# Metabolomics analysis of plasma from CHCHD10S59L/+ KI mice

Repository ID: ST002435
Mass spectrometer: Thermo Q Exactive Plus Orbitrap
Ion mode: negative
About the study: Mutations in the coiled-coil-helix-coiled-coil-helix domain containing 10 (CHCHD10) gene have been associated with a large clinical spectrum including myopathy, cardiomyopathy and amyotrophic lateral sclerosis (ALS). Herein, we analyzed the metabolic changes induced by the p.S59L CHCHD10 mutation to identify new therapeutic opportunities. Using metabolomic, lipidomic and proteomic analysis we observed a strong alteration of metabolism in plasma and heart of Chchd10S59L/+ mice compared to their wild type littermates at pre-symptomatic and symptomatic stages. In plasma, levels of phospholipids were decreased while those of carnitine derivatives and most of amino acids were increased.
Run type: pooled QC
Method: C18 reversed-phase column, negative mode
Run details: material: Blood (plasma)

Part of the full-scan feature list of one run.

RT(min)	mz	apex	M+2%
13.99	370.146	3.5e5	-
13.99	392.292	3.0e5	-
13.99	301.218	2.7e5	-
13.99	375.276	2.7e5	-
13.99	401.310	2.6e5	-
13.99	339.148	2.4e5	-
13.99	397.227	2.4e5	-
13.99	549.403	2.3e5	-
13.99	431.320	1.7e5	-
13.99	134.864	1.5e5	-
13.99	110.975	5.2e5	-
13.99	224.129	3.9e5	-
13.99	440.889	2.9e5	-
13.99	142.928	2.6e5	-
13.99	327.127	2.5e5	-
13.99	417.341	2.1e5	-
13.99	149.027	1.9e5	-
13.99	100.932	5.9e5	-
13.99	133.923	4.0e5	-
13.99	489.363	4.0e5	-
13.99	279.128	2.2e5	-
14.00	100.925	9.7e5	-
14.00	312.173	9.0e5	-
14.00	535.387	5.1e5	-
14.00	323.190	2.6e5	-
14.00	380.191	2.1e5	-
14.00	855.226	1.8e5	-
14.00	433.337	1.6e5	-
14.00	417.304	1.6e5	-
14.00	786.235	9.2e5	-
14.00	780.219	6.0e5	-
14.00	513.975	3.0e5	-
14.01	518.286	6.2e5	-
14.01	118.926	6.2e5	-
14.01	271.228	5.0e5	-
14.01	256.156	3.6e5	-
14.01	585.273	3.1e5	-
14.01	848.205	3.0e5	-
14.01	614.210	2.5e5	-
14.01	655.208	2.4e5	-
14.01	171.946	2.2e5	-
14.01	640.231	2.1e5	-
14.01	628.265	2.1e5	-
14.01	806.218	1.8e5	-
14.01	407.284	1.7e5	-
14.01	740.157	1.6e5	-
14.01	572.244	3.8e5	-
14.01	514.590	2.5e5	-
14.01	512.416	2.2e5	-
14.01	307.159	2.1e5	-
14.01	343.995	1.8e5	-
14.02	134.894	5.6e5	-
14.02	145.923	4.4e5	-
14.02	854.223	3.2e5	-
14.02	327.164	3.0e5	-
14.02	159.946	1.8e5	-
14.02	130.983	1.8e5	-
14.02	571.343	4.4e5	-
14.02	788.240	2.2e5	-
14.02	662.216	2.1e5	-
14.03	654.204	3.4e5	-
14.03	485.397	3.4e5	-
14.03	668.219	3.2e5	-
14.03	690.400	2.5e5	-
14.03	417.263	1.7e5	-
14.03	147.029	1.6e5	-
14.03	299.260	3.2e5	-
14.03	702.322	2.0e5	-
14.04	732.409	2.6e5	-
14.04	350.279	2.4e5	-
14.04	401.291	1.7e5	-
14.04	590.348	1.7e5	-
14.07	513.979	2.0e5	-
14.07	387.115	1.7e5	-
14.07	341.143	7.8e5	-
14.08	370.146	4.6e5	-
14.08	428.151	2.6e5	-
14.08	241.217	2.5e5	-
14.08	622.334	2.0e5	-
14.08	285.208	5.9e5	-
14.08	111.019	1.6e5	-
14.09	571.290	5.9e5	-
14.10	592.363	4.3e5	-
14.10	313.239	4.1e5	-
14.11	299.223	2.7e5	-
14.11	491.323	2.1e5	-
14.11	456.162	1.9e5	-
14.12	463.209	8.4e5	-
14.12	427.159	4.6e5	-
14.12	457.192	3.7e5	-
14.12	531.196	3.2e5	-
14.12	525.179	2.8e5	-
14.12	599.184	1.6e5	-
14.12	457.318	2.0e5	-
14.13	726.458	8.7e5	14
14.13	694.431	4.0e5	-
14.13	367.265	1.6e5	-
14.14	432.161	2.4e5	-
14.14	840.508	1.7e5	-
14.15	439.208	1.0e6	7
